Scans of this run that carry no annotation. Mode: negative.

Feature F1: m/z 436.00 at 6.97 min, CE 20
133.01/842
159.05/230
165.01/230
172.12/245
249.88/276
264.10/367
288.06/459
303.78/383
307.95/429
312.00/444
315.88/398
327.90/475
329.92/1164
335.92/260
348.08/383
355.93/842
373.83/367
374.04/245
376.02/1056
390.25/567
390.85/444
392.20/505
395.94/1164
397.95/245
415.92/1669
418.01/1103
419.95/413
436.16/9999

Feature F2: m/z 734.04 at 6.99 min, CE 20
112.12/242
241.85/242
278.26/233
280.24/2866
298.26/9999
298.83/274
302.02/242
303.19/926
304.24/435
315.08/322
324.23/242
416.97/225
424.89/370
434.94/209
455.89/233
461.09/233
492.01/282
504.05/266
527.94/282
593.91/217
613.90/258
633.95/209
673.90/290
693.82/282
713.85/209
715.88/233
733.85/395
734.17/346

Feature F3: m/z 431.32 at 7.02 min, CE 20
125.16/258
187.10/207
243.02/225
266.99/252
282.99/264
303.05/486
305.00/323
306.99/1126
311.01/474
317.26/270
323.00/314
325.02/240
326.99/889
330.99/892
340.95/264
345.02/397
346.99/519
350.96/744
362.99/204
369.25/530
370.99/1141
385.23/530
387.24/388
390.93/1432
410.90/1037
412.82/264
413.71/204
431.13/9999

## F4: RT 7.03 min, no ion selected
403.78/3889
416.93/7221
473.11/9999
484.71/1666
489.25/5556
509.00/2221
596.43/5556
786.88/3332

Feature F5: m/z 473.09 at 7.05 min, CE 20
172.15/147
173.09/276
267.00/74
280.98/92
299.26/371
301.01/175
303.07/83
306.96/86
317.00/205
321.02/92
327.05/92
328.96/619
344.94/98
346.96/165
348.91/257
353.02/98
362.98/104
367.00/95
368.92/208
372.96/306
387.08/77
392.91/306
411.25/116
412.88/245
427.19/227
432.88/236
452.92/340
473.18/9999

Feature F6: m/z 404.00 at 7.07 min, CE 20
109.05/223
164.23/277
172.08/330
206.04/213
230.99/319
258.12/319
277.97/191
297.98/170
300.04/745
304.01/298
304.23/521
306.28/213
316.00/404
320.01/255
320.25/479
323.98/574
340.17/979
344.03/936
356.06/202
358.12/468
360.05/362
360.21/191
363.93/1457
368.25/351
384.01/979
386.20/191
403.92/1106
404.20/9999

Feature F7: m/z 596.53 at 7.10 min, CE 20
311.27/1134
319.01/1417
322.98/1495
342.93/1340
353.00/1753
357.02/1881
362.14/2010
373.01/1959
379.15/1366
387.12/5668
390.97/1546
392.90/2010
412.94/2474
428.90/1160
430.93/1675
432.96/2937
436.94/1134
452.90/1598
472.90/1468
476.91/1675
490.99/1417
496.87/1315
516.90/2578
536.90/2165
556.89/1211
576.88/2423
596.20/9999
596.89/4123

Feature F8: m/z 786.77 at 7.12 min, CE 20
303.31/6298
304.17/4199
321.01/3200
414.95/6899
422.88/3701
426.86/4499
454.88/3300
492.91/6000
508.15/3601
560.86/4699
562.87/3601
578.96/4199
582.86/6601
602.86/5600
622.89/5600
626.83/3999
640.90/5000
642.94/3300
646.95/4599
660.89/5400
662.83/4099
666.88/5400
686.87/3601
706.87/5097
718.95/3601
746.80/5497
766.85/4799
786.91/9999

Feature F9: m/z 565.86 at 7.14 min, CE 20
303.25/4270
333.99/1124
335.91/1124
347.33/1124
348.12/2697
349.93/1124
359.10/2247
360.09/2697
361.96/2247
365.95/1349
382.02/1011
390.93/1349
391.89/1124
400.95/1011
421.88/1349
445.87/1349
462.04/1011
465.89/1798
485.89/2247
505.33/1011
520.26/1573
525.84/1573
525.95/2697
537.00/1349
545.90/5058
565.52/9999
565.89/3596
566.16/5956

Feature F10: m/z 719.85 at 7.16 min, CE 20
303.09/1910
313.17/3371
325.00/2359
329.80/1798
330.30/3708
357.96/2023
362.96/1686
363.95/1349
376.12/1349
399.94/1573
405.06/1349
409.01/1686
417.87/1798
422.97/1573
451.85/1461
487.88/2697
515.71/1573
535.94/1573
539.96/4831
559.90/2023
579.87/2023
615.92/2023
619.84/3147
679.85/1910
681.85/1798
699.99/1461
719.85/9999
720.09/2697

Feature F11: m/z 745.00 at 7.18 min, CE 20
322.96/2192
334.84/2054
341.05/2054
376.90/4108
430.85/3835
450.96/2876
460.84/2602
470.80/2876
477.90/2876
498.94/2192
514.83/2739
516.90/2876
519.00/2466
520.87/3972
532.96/2602
538.92/4521
560.87/3835
594.80/2466
600.94/4794
604.84/3152
624.88/4384
644.85/3972
680.65/3698
684.86/2876
704.81/9999
724.85/7670
726.90/4384
744.80/9862

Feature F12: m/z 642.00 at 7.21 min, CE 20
101.07/559
156.07/247
172.13/2524
223.14/2010
245.20/203
273.17/762
302.22/3127
311.20/355
324.98/319
338.20/892
367.20/4572
367.82/334
417.97/269
425.24/1125
451.25/269
458.10/392
469.23/9999
469.75/210
621.94/443
641.85/290
642.24/450

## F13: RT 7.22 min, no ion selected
448.14/5000
454.75/6762
493.00/9999
587.00/2646

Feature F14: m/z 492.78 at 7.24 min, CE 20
276.98/892
301.04/821
305.12/704
309.00/1620
310.94/727
316.90/1174
319.05/680
327.01/1221
328.99/2418
335.00/727
346.95/892
348.97/1925
360.94/1315
362.95/915
364.94/962
369.02/1666
372.93/1127
386.98/821
388.93/1455
392.91/1925
406.90/774
408.96/1244
412.92/3449
424.93/798
432.93/3708
452.89/3261
472.90/6196
492.90/9999

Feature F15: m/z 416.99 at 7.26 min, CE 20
131.15/357
180.99/250
229.16/487
244.98/1165
245.40/238
253.06/309
256.95/285
272.97/262
283.26/345
290.98/273
292.96/630
302.86/357
309.10/701
313.03/1379
316.95/1819
319.06/464
329.04/1141
332.97/939
336.94/1094
346.92/321
349.00/262
350.95/428
356.94/1760
373.15/2212
376.96/1712
389.19/238
396.94/1855
417.09/9999

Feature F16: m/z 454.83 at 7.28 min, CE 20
291.00/620
300.95/519
303.20/1156
305.00/687
307.02/904
308.92/720
311.00/3818
326.94/687
328.94/1457
330.96/3669
334.98/754
346.96/1105
349.02/603
351.03/1474
354.95/2379
366.98/871
368.90/586
370.93/720
371.13/888
374.92/2612
386.97/586
394.90/3818
406.89/720
409.20/670
411.25/904
414.88/2496
434.90/4121
454.90/9999

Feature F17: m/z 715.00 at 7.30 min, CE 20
314.92/1714
366.98/2142
376.93/2856
390.85/2856
402.99/2428
420.90/1929
422.96/3713
426.96/1786
443.01/1714
446.88/1929
450.88/2571
454.81/1643
460.96/1929
470.89/3713
472.91/2644
486.88/2644
490.90/3286
506.91/2142
510.85/3286
530.96/2357
550.94/2214
570.85/2500
590.86/1929
594.89/4284
674.89/3142
694.95/3642
696.87/4499
714.85/9999

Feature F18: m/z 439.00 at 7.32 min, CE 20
207.07/665
247.07/665
249.01/609
295.04/554
298.98/914
303.20/9999
303.72/942
311.01/1800
312.95/609
314.97/2990
316.95/609
318.95/942
332.99/1108
334.93/693
338.91/1495
350.90/1800
352.90/1578
354.96/1191
358.92/3073
371.17/4543
374.96/776
378.94/4045
392.90/1053
395.08/1357
398.94/4377
418.90/5151
420.94/1136
438.94/9916

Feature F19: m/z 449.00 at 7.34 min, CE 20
257.03/804
284.96/763
298.98/680
301.00/1567
303.18/887
304.99/2866
312.92/1052
320.96/1361
323.05/1422
324.94/1340
328.94/1052
334.83/825
340.99/1774
343.01/1092
344.92/1237
345.09/845
347.01/721
348.94/1876
360.01/845
361.15/4680
368.93/2536
380.94/784
388.96/2103
403.08/1361
405.09/1237
408.89/4021
428.90/3423
448.91/9999

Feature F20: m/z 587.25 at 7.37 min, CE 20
299.07/3286
320.98/2500
332.91/2285
338.99/3501
342.98/6069
354.97/3642
358.94/6928
366.89/3215
383.00/3999
398.95/2285
402.93/9643
404.93/2929
406.90/5429
422.89/5000
426.95/2285
440.89/2214
442.94/4213
462.90/3427
466.90/2214
479.05/2644
486.85/7001
506.86/3857
522.84/3142
526.89/5000
546.88/3857
566.87/9999
586.92/9355
587.38/3786

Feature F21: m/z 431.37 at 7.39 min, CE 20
113.05/1049
125.15/899
227.03/1235
242.94/824
246.96/862
261.12/973
266.96/1760
286.95/1124
303.02/2659
305.04/1647
306.96/5167
309.00/936
310.95/1723
323.10/824
325.00/1760
326.94/3370
331.01/7416
342.95/1910
346.95/1498
350.97/5018
367.90/1910
369.15/1011
370.96/5993
382.92/973
387.40/1198
390.95/9999
410.92/5732
412.90/1460

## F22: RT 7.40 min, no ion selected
418.43/4545
425.57/4545
447.06/9999
489.20/3635
581.36/2273
593.50/1817

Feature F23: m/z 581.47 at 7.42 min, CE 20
165.90/2126
221.02/3071
303.25/7714
304.95/4172
319.00/2126
323.04/2597
324.95/1811
331.05/1889
337.00/1654
352.96/2993
356.98/2678
358.26/2519
370.04/1654
376.90/3701
395.05/1654
409.27/3227
416.94/3938
440.84/2047
455.04/3701
476.90/2362
477.80/1889
535.12/2519
541.03/2756
541.98/1969
560.88/2912
563.04/3308
581.09/3542
581.34/9999

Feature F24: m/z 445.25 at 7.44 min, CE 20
179.15/603
249.07/1063
260.98/690
301.00/4223
305.00/1120
306.96/603
309.00/776
311.01/632
316.96/661
318.96/1897
321.01/3650
325.09/1810
332.97/632
338.96/1466
340.95/2470
342.95/1437
344.90/2012
356.89/1638
364.93/2270
376.90/862
378.90/1379
380.97/718
384.97/3276
396.90/632
401.06/776
404.98/5546
424.90/5746
444.92/9999

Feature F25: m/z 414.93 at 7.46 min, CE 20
206.95/431
231.01/654
244.97/335
248.99/367
251.03/845
253.13/494
271.02/1483
290.95/526
295.00/686
307.01/1467
308.96/399
310.97/1100
314.98/1531
315.55/335
316.97/622
319.06/574
325.09/351
326.95/781
329.05/814
330.96/781
334.96/3557
346.91/1388
354.95/2568
370.97/446
374.93/3332
394.92/2440
396.89/622
414.92/9999

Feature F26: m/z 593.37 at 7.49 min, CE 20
229.00/3456
302.97/3950
304.93/3087
307.01/3333
311.01/5060
316.94/4199
323.10/6545
340.99/3950
345.02/3333
348.94/7780
358.91/3950
362.93/3456
368.94/4691
384.92/4445
386.99/3456
389.04/3950
400.93/3087
408.90/6420
428.95/3581
452.99/5803
466.89/9382
472.92/4691
492.93/7529
504.85/3950
512.91/4691
532.91/9999
572.89/6912
593.28/7780

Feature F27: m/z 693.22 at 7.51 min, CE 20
172.29/2866
305.10/2683
329.00/2500
381.01/3415
392.91/2805
402.96/2683
405.00/2683
408.96/3840
420.85/2683
428.91/2317
444.88/2561
448.99/3415
454.91/2378
462.88/2988
487.05/3659
488.90/6464
508.89/5058
528.85/2927
534.90/2317
548.89/4328
552.91/2439
572.90/3962
592.89/3962
632.89/2500
652.84/2683
672.84/5790
692.83/7865
693.28/9999

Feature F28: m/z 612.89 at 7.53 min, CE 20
255.22/4504
303.03/2252
304.93/1892
349.00/2522
356.95/1982
361.00/1577
364.96/2252
382.94/1756
384.91/3874
404.91/4099
406.99/1532
408.92/5180
412.86/1577
424.88/1756
426.90/2837
428.89/5449
446.98/2071
448.90/1621
464.94/1802
466.95/2522
468.89/2746
472.91/1756
492.86/2027
512.87/2702
552.87/4414
572.87/5087
592.87/5629
612.84/9999

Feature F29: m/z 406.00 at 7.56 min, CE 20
124.99/337
148.10/459
172.08/606
173.08/390
186.11/459
187.10/710
233.04/589
236.00/346
241.99/666
261.99/823
274.99/303
281.97/580
297.99/805
299.92/398
301.99/1307
306.05/1221
317.02/684
318.03/3108
320.16/528
322.04/736
326.01/1229
338.02/554
345.98/2571
360.02/2225
365.96/1601
385.95/2433
388.24/909
406.07/9999

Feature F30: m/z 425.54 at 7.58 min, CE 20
172.10/384
255.99/336
301.05/336
301.95/312
305.00/276
305.90/431
317.92/396
320.03/360
321.94/431
322.99/492
338.15/995
339.98/300
341.97/324
345.16/288
345.91/684
354.07/384
360.01/336
361.96/348
363.38/396
365.95/983
368.20/9999
369.18/803
379.24/551
385.91/1007
404.91/252
405.90/1235
425.20/7265
425.93/4484

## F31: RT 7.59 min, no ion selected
405.20/3999
722.43/9999
737.64/9999

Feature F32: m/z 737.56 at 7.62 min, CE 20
282.22/9750
283.20/9750
299.44/9999
306.93/3413
348.90/5854
355.05/3657
373.03/6581
377.96/3899
389.90/3657
393.90/4875
397.98/4387
407.90/3413
444.89/3413
448.96/3413
455.15/4387
461.89/3899
509.87/3657
512.83/6093
513.90/6337
553.88/6825
599.89/3899
617.80/4387
631.94/4633
657.89/5361
677.93/5854
717.77/4387
737.27/8290
737.79/6825

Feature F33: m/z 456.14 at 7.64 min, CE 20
170.95/636
177.15/636
179.20/565
233.99/565
283.19/883
284.21/989
308.01/883
310.06/671
311.96/2756
313.00/1520
327.95/636
331.98/1201
341.95/954
347.85/671
349.98/778
352.00/778
352.99/883
355.96/989
366.93/636
375.97/3674
395.92/989
396.18/601
410.20/1695
412.21/918
415.93/3498
427.95/636
435.90/1802
455.95/9999

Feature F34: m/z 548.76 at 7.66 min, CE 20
299.09/2602
318.99/1870
325.01/2885
328.91/1504
340.94/2276
344.94/2398
352.99/2195
357.05/1260
360.94/1463
362.95/2561
364.94/4755
376.91/1586
384.94/4267
400.91/1219
404.91/3130
408.90/1504
420.90/2276
422.88/1870
424.93/2602
428.93/1870
448.89/2683
468.93/4267
488.88/4836
503.24/1260
508.94/2276
520.26/5161
528.91/5244
548.87/9999

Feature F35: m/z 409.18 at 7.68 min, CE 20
210.95/1241
238.97/552
259.04/828
265.00/1288
288.95/483
292.99/529
301.01/1288
302.95/552
303.12/735
304.95/4665
305.31/621
308.96/1402
311.16/989
321.03/666
323.04/897
324.98/1586
325.19/897
328.95/3654
340.91/851
341.19/851
345.05/965
348.93/2666
353.20/782
358.95/690
368.95/2483
388.91/4528
408.94/9999
409.24/3562

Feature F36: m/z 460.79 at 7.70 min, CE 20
273.02/1108
281.26/981
297.04/1772
312.98/823
316.96/2215
318.95/728
320.92/949
332.94/1266
334.91/791
336.96/2627
341.00/2025
352.91/1930
354.94/854
356.93/1867
358.97/791
360.93/1867
362.97/1012
372.93/1297
374.97/2849
376.93/886
380.93/3576
392.97/1171
396.97/854
400.94/5063
415.16/886
420.92/4558
440.89/3354
460.90/9999

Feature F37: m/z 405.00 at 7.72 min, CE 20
186.08/466
232.97/466
241.03/1063
244.97/410
254.99/410
261.01/2033
274.92/1026
276.99/653
280.96/1865
293.35/560
298.96/541
301.00/2257
304.99/1734
316.99/3991
318.95/671
321.05/765
321.50/392
325.00/1959
325.65/448
340.88/615
341.30/1026
344.93/1231
359.00/2536
364.94/2052
384.95/4123
385.35/784
387.22/1138
404.95/9999

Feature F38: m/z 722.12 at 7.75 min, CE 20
255.20/1704
283.26/9999
283.58/2046
298.96/2500
305.09/3635
352.94/4431
379.95/1704
383.90/2386
402.91/2273
404.98/4091
407.98/1704
421.93/2500
436.06/1704
439.95/5112
455.95/2842
456.22/3635
457.89/1704
459.98/1704
473.95/2046
497.95/2614
509.90/1704
513.97/2954
529.93/2842
564.90/1704
581.86/2500
621.83/1932
641.96/2614
722.40/9433

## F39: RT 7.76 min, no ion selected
418.50/937
428.62/5624
489.50/937
506.00/3593
550.20/3125
724.30/9999
737.50/312
881.29/469

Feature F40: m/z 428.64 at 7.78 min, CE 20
153.00/363
172.10/2842
181.03/383
188.90/544
260.95/705
285.01/766
300.95/605
303.00/988
304.99/1271
308.89/504
311.02/484
315.08/705
317.00/665
318.91/484
321.00/1189
322.95/565
324.95/1271
327.01/645
328.95/1189
343.02/665
344.94/685
348.97/1492
358.88/403
368.93/2702
385.10/423
388.92/2822
408.90/2379
428.91/9999

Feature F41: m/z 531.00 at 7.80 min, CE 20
301.01/1875
302.97/5375
307.08/1500
322.95/5126
326.93/3061
332.94/1562
341.04/4563
342.95/2063
346.95/6747
363.02/2563
365.05/1750
366.96/7001
370.94/1999
384.95/1687
386.93/3125
402.89/2876
406.94/5063
410.85/1750
412.85/1687
426.94/1999
430.86/3686
450.88/2438
470.89/4875
490.90/2500
510.91/9999
530.86/4936
531.03/5561
531.24/1500

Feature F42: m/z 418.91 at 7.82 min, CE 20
216.95/477
228.98/574
231.00/542
255.01/1440
266.97/1159
274.99/802
281.21/2253
283.14/737
294.97/1202
298.99/1192
303.02/553
310.94/715
315.02/2069
316.90/845
318.95/1484
329.27/964
330.95/1105
333.01/585
334.96/1149
338.98/1918
350.98/639
354.94/639
358.94/3271
375.08/585
378.93/4128
398.95/3759
400.95/921
418.93/9999

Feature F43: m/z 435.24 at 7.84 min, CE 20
131.00/176
169.06/216
255.22/2159
267.09/200
271.00/288
281.26/168
301.00/152
303.10/256
304.96/312
307.05/168
309.01/288
310.96/568
315.12/208
326.98/208
330.96/656
332.90/168
335.03/200
343.00/224
345.01/152
348.94/248
350.96/296
354.99/712
366.95/280
374.95/1104
394.95/1184
407.09/216
414.89/1767
435.11/9999

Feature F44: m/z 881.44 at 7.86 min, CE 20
303.16/5097
321.20/1568
325.15/2942
329.20/1177
337.95/1960
351.00/2646
362.81/1177
391.18/3235
392.88/980
395.13/1177
405.00/1471
415.12/1765
420.81/980
443.06/980
466.86/980
468.90/1765
473.38/1372
484.91/980
491.85/1078
496.92/980
504.87/980
520.89/1177
553.15/1863
567.00/2059
577.19/2451
631.85/1177
712.86/1177
881.34/9999

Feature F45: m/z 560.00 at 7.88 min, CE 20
129.12/1142
255.22/1357
263.05/1428
282.91/1285
302.97/1500
307.90/1285
312.01/1214
336.08/1571
356.30/1285
358.06/2357
363.27/9999
367.87/1214
375.92/3215
395.95/1357
412.95/1643
431.87/1428
439.86/1500
459.92/3713
478.25/1714
479.88/3000
499.90/2357
514.11/1428
519.86/3786
521.99/1857
539.88/2715
540.11/3000
559.89/7143
560.24/3928

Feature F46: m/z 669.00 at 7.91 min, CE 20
299.25/2888
313.11/2888
358.99/2444
378.99/2221
385.00/2370
396.90/2666
414.86/2593
420.89/2815
438.99/3186
442.94/2221
444.90/2444
460.86/3110
464.93/3259
484.87/2741
488.91/2519
502.83/2296
504.90/4074
508.88/2741
524.85/3037
564.91/3481
568.94/2666
588.80/3703
605.00/2815
608.84/2888
628.81/2296
648.90/5629
668.88/9999
669.27/4887

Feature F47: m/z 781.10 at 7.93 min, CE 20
372.95/7973
424.87/4304
440.99/3164
456.91/2912
464.87/4936
490.89/2785
492.85/3923
508.83/2658
510.89/4809
513.58/3037
516.86/3923
522.83/3037
532.86/2658
552.92/2658
554.79/4558
556.90/9999
560.89/3545
594.89/2785
596.86/3418
614.93/3672
617.00/3418
636.93/3796
660.95/3545
677.08/3418
700.89/2912
720.89/3164
760.81/3923
780.88/8100

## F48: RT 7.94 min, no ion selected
415.40/1333
425.50/444
448.00/889
456.00/1777
489.50/1333
508.00/889
523.69/3110
627.00/4665
723.70/9999
770.50/889

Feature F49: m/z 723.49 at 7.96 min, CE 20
283.25/9999
283.68/235
283.92/206
372.90/353
376.90/441
382.17/294
406.95/353
457.21/618
470.86/235
611.85/265
682.90/353
723.43/7675

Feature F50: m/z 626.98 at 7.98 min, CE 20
113.01/9999
119.00/7406
156.06/2468
172.10/9809
284.27/2215
285.24/3481
314.99/1582
323.05/1393
327.03/1393
339.02/1898
369.03/2658
375.09/1645
382.97/2088
384.90/1518
402.92/1898
418.89/1582
442.88/3037
462.86/3735
466.89/1709
474.80/1518
482.93/3481
526.88/4682
546.94/2152
557.00/1709
566.86/2785
586.88/4113
606.85/5063
626.88/7216

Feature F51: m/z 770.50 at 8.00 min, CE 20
334.96/4318
396.87/4091
440.88/3635
450.91/3408
458.90/3408
462.89/3635
464.90/4091
486.85/3864
505.33/9999
506.81/8861
507.04/4545
520.94/6816
522.87/5229
526.89/7270
528.95/4091
534.92/3635
560.99/4091
562.83/3864
586.90/7499
598.85/3635
606.89/5454
630.85/5683
648.84/5229
670.89/7499
710.72/3635
730.80/9091
750.86/6591
770.82/6362

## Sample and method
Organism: Mus musculus
Acquired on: ABI Sciex 5500 QTrap
Preparation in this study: Lens homogenized in PBS, chloroform/methanol extraction with NaCl phase separation, dried organic phase reconstituted in chloroform/methanol; reversed-phase C18 LC, negative mode on ABI Sciex 5500 QTrap (EMS with IDA, precursor scans).
Study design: Lipidomics of mouse embryonic lenses at E18.5 comparing Gpx4 knockout with wild type to test how GPX4 loss affects phospholipids and oxidized phospholipids. Four pooled lens samples per genotype were each acquired with three scan types.
This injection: material: embryonic eye lens; time: embryonic day 18.5; method: precursor scan 283, negative mode, C18; genotype: wild type
Dataset: Deficiency in glutathione peroxidase 4 (GPX4) results in abnormal lens development and newborn cataract
